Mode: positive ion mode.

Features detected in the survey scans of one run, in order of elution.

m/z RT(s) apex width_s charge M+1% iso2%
505.445 1001 1.5e1 5 - - -
619.433 1001 1.3e1 5 - - -
591.554 1001 4.2e1 6 - - -
617.559 1001 4.1e1 6 - - -
643.585 1001 3.2e1 6 - - -
611.596 1001 2.6e1 4 - - -
751.517 1001 2.1e1 5 - - -
600.534 1002 3.6e1 14 - - -
655.593 1002 3.1e1 7 - - -
102.088 1002 2.5e1 6 - - -
744.697 1002 2.4e1 3 - - -
505.439 1002 1.8e1 6 - - -
542.562 1002 1.8e1 7 - - -
691.492 1002 1.4e1 4 - - -
576.542 1002 5.3e1 9 - - -
437.347 1002 3.6e1 6 - - -
422.318 1002 3.3e1 4 - - -
597.578 1002 2.8e1 5 - - -
663.450 1002 2.6e1 7 - - -
747.572 1002 2.4e1 4 - - -
217.103 1002 2.2e1 5 - - -
280.167 1002 2.1e1 3 - - -
539.530 1003 3.0e1 3 - - -
628.567 1003 4.6e1 6 - - -
623.620 1003 4.5e1 4 - - -
678.661 1003 4.5e1 4 - - -
512.501 1003 3.6e1 4 - - -
716.664 1003 3.2e1 4 - - -
583.601 1003 2.3e1 6 - - -
554.555 1004 3.7e1 4 - - -
586.532 1004 3.2e1 6 - - -
682.608 1004 2.4e1 4 - - -
494.457 1004 2.3e1 4 - - -
750.516 1004 3.1e1 6 - - -
416.374 1004 3.0e1 4 - - -
443.324 1004 2.8e1 3 - - -
500.510 1004 1.3e1 5 - - -
436.348 1005 5.7e1 3 - - -
510.490 1005 4.2e1 5 - - -
686.628 1005 4.2e1 4 - - -
589.531 1005 3.7e1 18 - - -
563.528 1005 3.4e1 5 - - -
599.506 1005 3.2e1 6 - - -
534.495 1005 3.2e1 3 - - -
659.591 1005 3.0e1 4 - - -
261.134 1005 2.5e1 3 - - -
532.476 1005 2.3e1 6 - - -
528.533 1005 2.0e1 4 - - -
438.364 1005 1.9e1 5 - - -
705.517 1005 1.8e1 3 - - -
382.317 1005 9.1e0 5 - - -
674.625 1005 4.3e1 4 - - -
624.190 1005 2.7e1 4 - - -
520.465 1005 2.6e1 11 - - -
129.986 1005 1.6e1 3 - - -
595.586 1006 4.9e1 11 - - -
611.172 1006 4.4e1 4 - - -
635.617 1006 3.8e1 8 - - -
672.629 1006 3.6e1 5 - - -
596.592 1006 5.5e1 5 - - -
617.574 1006 4.3e1 5 - - -
567.552 1006 3.7e1 13 - - -
614.548 1006 3.3e1 5 - - -
512.511 1006 2.8e1 8 - - -
627.531 1006 2.7e1 3 - - -
217.109 1006 2.6e1 5 - - -
542.425 1006 1.0e1 4 - - -
638.625 1007 5.8e1 8 - - -
684.619 1007 2.6e1 11 - - -
579.552 1007 4.8e1 6 - - -
575.512 1007 4.2e1 9 - - -
357.258 1007 3.7e1 4 - - -
103.960 1007 3.5e1 6 - - -
707.476 1007 1.9e1 6 - - -
331.219 1007 1.3e1 3 - - -
772.700 1007 1.2e1 4 - - -
676.663 1008 5.0e1 13 - - -
603.549 1008 5.0e1 4 - - -
641.557 1008 3.2e1 10 - - -
561.506 1008 2.8e1 7 - - -
730.668 1008 2.5e1 6 - - -
547.487 1008 2.4e1 5 - - -
521.454 1008 2.1e1 3 - - -
506.454 1008 2.0e1 8 - - -
639.200 1008 1.2e1 5 - - -
610.620 1008 5.7e1 13 - - -
563.518 1008 4.8e1 10 - - -
644.593 1008 4.7e1 6 - - -
587.514 1008 3.0e1 3 - - -
102.126 1008 2.6e1 9 - - -
744.705 1008 2.5e1 6 - - -
355.270 1008 2.5e1 4 - - -
525.501 1008 1.9e1 4 - - -
491.422 1008 1.6e1 4 - - -
384.345 1008 1.2e1 5 - - -
609.593 1009 5.1e1 12 - - -
607.578 1009 5.0e1 4 - - -
624.623 1009 4.7e1 5 - - -
588.528 1009 4.3e1 9 - - -
698.621 1009 3.3e1 4 - - -
